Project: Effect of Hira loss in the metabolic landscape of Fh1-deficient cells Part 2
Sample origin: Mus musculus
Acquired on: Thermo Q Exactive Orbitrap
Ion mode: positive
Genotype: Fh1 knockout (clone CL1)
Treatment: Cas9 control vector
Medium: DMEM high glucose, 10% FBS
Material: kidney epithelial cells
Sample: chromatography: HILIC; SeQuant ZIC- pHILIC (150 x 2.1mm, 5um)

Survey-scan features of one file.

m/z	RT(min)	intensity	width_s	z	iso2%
309.203	17.90	1.5e6	19	-	-
380.900	17.92	1.4e7	16	1	3
464.883	17.92	1.3e7	16	-	-
548.865	17.92	1.1e7	16	1	4
526.883	17.92	1.0e7	16	1	5
632.847	17.92	1.0e7	15	1	5
716.829	17.92	8.8e6	14	1	5
738.811	17.92	5.0e6	15	1	8
314.902	17.92	4.7e6	16	-	-
778.830	17.92	3.2e6	14	1	-
760.793	17.92	2.5e6	14	-	-
720.775	17.92	2.2e6	14	-	-
769.811	17.92	2.1e6	12	1	-
696.820	17.92	1.6e6	11	-	-
208.938	17.94	1.0e7	19	-	-
694.847	17.94	4.4e6	16	1	-
358.918	17.94	2.8e6	17	-	-
727.820	17.94	1.8e6	14	-	-
212.936	17.96	5.1e6	19	1	-
128.958	17.96	3.7e6	17	-	-
236.922	17.96	1.7e6	19	-	-
128.959	18.02	3.0e6	8	-	-
396.848	18.06	2.5e6	6	-	-
290.884	18.08	9.0e6	8	1	8
334.874	18.08	4.7e6	8	1	8
356.856	18.08	3.8e6	8	1	7
418.856	18.08	2.3e6	8	-	-
480.857	18.08	1.7e6	6	-	-
396.874	18.08	1.7e6	6	-	-
250.892	18.11	1.7e7	8	1	7
184.920	18.11	1.2e7	9	1	7
312.892	18.11	2.4e6	8	-	-
268.902	18.11	1.8e6	8	-	-
144.927	18.13	7.4e7	10	1	7
160.901	18.13	3.3e7	4	-	-
306.858	18.13	4.8e6	6	1	13
162.899	18.13	4.8e6	4	-	-
350.848	18.13	2.5e6	8	-	-
372.830	18.13	1.8e6	8	-	-
266.865	18.15	1.1e7	8	1	14
78.956	18.15	4.8e6	14	-	-
328.866	18.15	1.6e6	9	-	-
200.894	18.17	8.2e6	10	-	-
282.839	18.17	7.5e6	10	1	19
322.832	18.17	2.8e6	8	-	-
366.822	18.17	1.7e6	8	-	-
160.901	18.19	4.9e7	9	1	14
216.868	18.19	4.6e6	10	-	-
176.875	18.21	2.0e7	9	1	21
94.930	18.21	7.8e6	11	-	-
298.813	18.21	3.5e6	10	1	28
171.113	18.27	2.6e6	16	-	-
250.051	18.34	6.0e6	32	-	-
171.113	18.40	3.4e6	8	-	-
146.165	18.44	9.1e6	114	-	-
171.113	18.51	3.9e6	6	-	-
128.953	18.57	9.6e6	5	1	-
234.918	18.57	1.7e6	5	-	-
104.071	18.70	1.5e6	28	-	-
171.113	18.78	4.5e6	21	-	-
171.113	19.08	4.7e6	21	-	-
171.113	19.36	4.8e6	12	-	-
104.071	19.38	1.9e6	53	-	-
79.021	19.38	1.6e6	111	-	-
171.113	19.62	4.9e6	17	-	-
104.071	19.79	1.7e6	9	-	-
79.021	19.88	1.6e6	8	-	-
171.113	19.94	5.1e6	27	-	-
102.128	19.94	2.5e6	328	-	-
163.133	19.94	1.5e6	258	-	-
287.221	20.38	1.8e6	255	-	-
304.248	20.43	4.2e6	263	-	-
79.021	20.70	1.5e6	80	-	-
171.113	20.98	5.1e6	22	-	-
171.113	21.06	5.6e6	8	-	-
403.232	21.17	9.4e6	12	1	4
276.196	21.17	3.6e6	20	1	-
288.253	21.23	2.3e6	14	1	-
171.113	21.34	5.3e6	24	-	-
171.113	21.81	4.9e6	29	-	-
171.113	22.36	4.8e6	32	-	-
146.165	22.93	2.9e6	38	-	-
171.113	22.95	4.7e6	24	-	-
171.113	23.25	4.8e6	10	-	-
171.113	23.44	4.7e6	8	-	-
146.165	23.55	2.3e6	13	-	-
146.165	24.23	2.0e6	11	-	-
171.113	24.27	5.0e6	31	-	-
146.165	24.46	1.9e6	10	-	-
146.165	24.59	1.9e6	6	-	-
171.113	24.61	5.0e6	13	-	-
146.165	24.72	1.8e6	8	-	-
171.113	24.93	5.1e6	12	-	-
